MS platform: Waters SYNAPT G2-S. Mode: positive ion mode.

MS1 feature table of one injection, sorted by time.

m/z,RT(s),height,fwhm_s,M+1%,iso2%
273.166,67,2.6e2,9,-,-
402.406,67,1.6e2,17,-,-
144.031,67,1.5e2,13,-,-
310.200,67,1.2e2,26,-,-
101.950,67,1.2e2,7,-,-
703.500,68,1.6e2,8,-,-
199.179,68,1.6e2,12,-,-
138.055,68,1.4e2,13,-,-
710.215,69,4.1e2,9,-,-
199.181,69,2.6e2,16,-,-
526.428,69,1.9e2,12,-,-
207.123,69,1.7e2,11,-,-
439.169,70,1.7e2,6,-,-
613.179,70,1.4e2,8,-,-
530.531,70,1.3e2,12,-,-
169.133,71,3.8e2,17,-,-
111.093,71,2.6e2,7,-,-
258.279,71,2.3e2,18,-,-
166.097,71,2.0e2,11,-,-
327.078,71,1.2e2,8,-,-
512.413,71,1.2e2,16,-,-
687.201,72,3.5e2,14,-,-
170.081,72,1.6e2,33,-,-
591.386,72,1.2e2,7,-,-
693.179,73,3.5e2,23,42,-
460.475,73,3.0e2,9,-,-
230.247,73,2.6e2,15,-,-
389.393,73,1.8e2,18,-,-
779.151,73,1.4e2,13,-,-
242.985,73,1.4e2,20,-,-
570.602,74,1.8e2,7,-,-
332.939,74,1.5e2,11,-,-
256.977,74,1.3e2,8,-,-
731.128,74,1.3e2,11,-,-
240.988,75,4.7e2,8,-,-
551.629,75,2.8e2,17,-,-
322.987,75,2.6e2,15,-,-
614.480,75,2.1e2,19,-,-
156.065,75,2.0e2,13,-,-
346.346,75,1.8e2,13,-,-
688.200,75,1.6e2,22,-,-
271.167,75,1.3e2,5,-,-
332.977,75,1.3e2,15,-,-
175.132,76,2.6e2,15,-,-
344.982,76,2.5e2,20,-,-
363.372,76,2.1e2,14,-,-
187.125,76,1.9e2,52,-,-
125.108,76,1.7e2,6,-,-
375.210,77,3.9e2,13,-,-
832.247,77,3.6e2,7,-,-
181.171,77,1.9e2,13,-,-
143.037,77,1.2e2,11,-,-
346.310,78,3.3e2,6,-,-
374.341,78,1.8e2,9,-,-
209.153,78,1.8e2,7,-,-
615.449,78,1.5e2,43,-,-
355.286,78,1.2e2,9,-,-
731.142,78,1.2e2,6,-,-
278.954,78,1.2e2,24,-,-
333.036,79,1.6e2,14,-,-
368.423,80,2.7e2,17,-,-
413.264,80,2.1e2,8,-,-
153.140,80,1.2e2,11,-,-
834.234,81,4.0e2,38,-,-
180.978,81,2.5e2,8,-,-
376.356,81,2.2e2,11,-,-
570.593,81,1.9e2,7,-,-
261.129,81,1.5e2,15,-,-
126.023,83,2.2e2,14,-,-
241.987,83,1.6e2,11,-,-
423.196,83,1.6e2,11,-,-
112.113,83,1.4e2,22,-,-
101.950,83,1.2e2,12,-,-
834.246,84,3.7e2,11,-,-
102.968,84,2.9e2,14,-,-
710.190,84,2.3e2,9,-,-
269.304,84,2.2e2,23,-,-
707.126,84,1.8e2,22,-,-
399.250,84,1.7e2,11,-,-
681.491,84,1.7e2,11,-,-
551.637,84,1.6e2,13,-,-
414.953,84,1.6e2,24,-,-
312.361,84,1.3e2,17,-,-
761.229,85,2.4e2,7,-,-
611.180,86,4.0e2,12,-,-
123.091,86,2.9e2,4,-,-
762.213,86,2.7e2,10,-,-
420.967,86,2.6e2,10,-,-
165.114,86,2.4e2,14,-,-
242.282,86,1.5e2,15,-,-
348.325,87,4.2e2,16,27,-
542.566,87,1.5e2,16,-,-
715.162,87,1.4e2,13,-,-
148.087,88,1.5e2,6,-,-
173.078,88,1.4e2,14,-,-
753.206,88,1.4e2,15,-,-
129.102,89,3.0e2,8,-,-
332.356,89,1.2e2,5,-,-
487.498,90,3.0e2,9,-,-
687.193,90,2.8e2,21,41,-
